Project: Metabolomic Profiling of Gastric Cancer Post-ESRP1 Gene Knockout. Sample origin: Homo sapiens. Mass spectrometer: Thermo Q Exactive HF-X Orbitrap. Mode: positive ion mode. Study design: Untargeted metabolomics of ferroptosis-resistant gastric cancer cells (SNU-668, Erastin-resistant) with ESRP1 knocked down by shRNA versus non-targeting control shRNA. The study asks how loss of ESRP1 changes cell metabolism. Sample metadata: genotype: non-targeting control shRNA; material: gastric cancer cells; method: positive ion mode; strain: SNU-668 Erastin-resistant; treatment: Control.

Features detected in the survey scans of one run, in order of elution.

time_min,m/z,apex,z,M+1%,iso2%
6.14,446.2528,6.3e6,1,28,-
6.14,451.2747,5.4e6,1,34,-
6.14,260.1672,3.0e6,-,-,-
6.14,476.3140,2.5e6,-,-,-
6.14,279.1011,2.0e6,-,-,-
6.14,396.3114,1.6e6,-,-,-
6.14,90.0553,1.5e6,-,-,-
6.14,581.0877,1.3e6,-,-,-
6.14,125.1122,8.2e5,-,-,-
6.15,416.3358,2.5e6,-,-,-
6.15,272.2943,1.9e6,-,-,-
6.15,357.2667,1.2e6,-,-,-
6.15,141.9585,1.2e6,-,-,-
6.15,148.0966,1.1e6,-,-,-
6.15,233.1315,1.1e6,-,-,-
6.16,98.5123,2.8e6,-,-,-
6.16,357.2237,1.4e6,-,-,-
6.16,240.2683,1.0e6,-,-,-
6.16,393.2086,8.4e5,-,-,-
6.17,182.9849,5.2e6,-,-,-
6.17,746.5671,2.7e6,-,-,-
6.17,442.3517,2.0e6,-,-,-
6.17,448.3413,1.0e6,-,-,-
6.17,304.2607,9.2e5,-,-,-
6.18,457.2761,5.0e6,1,23,-
6.18,327.2132,4.9e6,-,-,-
6.18,424.3412,3.1e6,-,-,-
6.18,452.3207,3.1e6,-,-,-
6.18,445.3120,2.3e6,-,-,-
6.18,85.0782,2.3e6,-,-,-
6.18,195.0984,2.3e6,-,-,-
6.18,385.2551,2.2e6,-,-,-
6.18,299.1747,9.0e5,-,-,-
6.18,220.0944,8.1e5,-,-,-
6.18,415.3028,4.6e6,1,25,-
6.18,386.3255,4.1e6,-,-,-
6.18,172.9561,3.2e6,-,-,-
6.18,151.0724,3.2e6,-,-,-
6.18,357.2589,2.1e6,-,-,-
6.18,130.0862,2.0e6,-,-,-
6.18,225.1454,1.5e6,-,-,-
6.18,266.2837,1.1e6,-,-,-
6.19,355.2445,5.5e6,1,17,-
6.19,418.3882,4.8e6,1,26,-
6.19,239.1610,3.9e6,-,-,-
6.19,154.9900,1.5e6,-,-,-
6.19,412.3412,1.5e6,-,-,-
6.19,714.4920,1.3e6,-,-,-
6.19,277.2155,1.1e6,-,-,-
6.20,342.3721,4.8e6,-,-,-
6.20,433.1763,2.8e6,-,-,-
6.20,281.2945,2.3e6,-,-,-
6.20,294.2421,2.2e6,-,-,-
6.20,161.0959,1.3e6,-,-,-
6.20,474.3532,8.7e5,-,-,-
6.20,215.1251,7.4e5,-,-,-
6.21,186.1850,5.6e6,-,-,-
6.21,281.1642,3.1e6,-,-,-
6.21,111.0204,2.6e6,-,-,-
6.21,199.1690,1.4e6,-,-,-
6.21,264.2682,1.2e6,-,-,-
6.21,284.3305,1.1e6,-,-,-
6.21,79.0421,1.1e6,-,-,-
6.22,425.3427,1.8e6,-,-,-
6.22,282.1882,1.2e6,-,-,-
6.22,551.3180,1.0e6,-,-,-
6.22,111.0806,9.5e5,-,-,-
6.22,708.4875,3.3e6,-,-,-
6.22,475.3234,2.5e6,-,-,-
6.22,669.4158,1.9e6,-,-,-
6.22,82.9453,1.9e6,-,-,-
6.22,341.2683,1.8e6,-,-,-
6.22,424.2501,1.6e6,-,-,-
6.22,752.5130,1.5e6,-,-,-
6.22,98.9191,1.1e6,-,-,-
6.22,202.0158,1.0e6,-,-,-
6.22,249.1568,9.1e5,-,-,-
6.22,85.0288,8.4e5,-,-,-
6.23,620.4350,6.1e6,1,29,-
6.23,664.4612,5.1e6,1,41,-
6.23,323.2108,4.4e6,1,23,-
6.23,444.3673,2.3e6,-,-,-
6.23,249.1844,1.6e6,-,-,-
6.23,408.2921,1.6e6,-,-,-
6.23,542.3220,1.5e6,-,-,-
6.23,316.2241,1.2e6,-,-,-
6.23,720.5518,1.1e6,-,-,-
6.23,312.3255,1.1e6,-,-,-
6.23,130.0498,8.3e5,-,-,-
6.24,286.3096,4.2e6,1,26,-
6.24,747.5705,1.4e6,-,-,-
6.25,414.3566,9.1e6,1,34,-
6.25,576.4093,6.4e6,1,36,-
6.25,399.1768,5.2e6,1,23,-
6.25,378.2477,3.5e6,-,-,-
6.25,625.3903,1.9e6,-,-,-
6.25,259.1527,1.7e6,-,-,-
6.25,185.0806,1.5e6,-,-,-
6.25,500.2756,1.1e6,-,-,-
6.25,191.0699,8.5e6,-,-,-
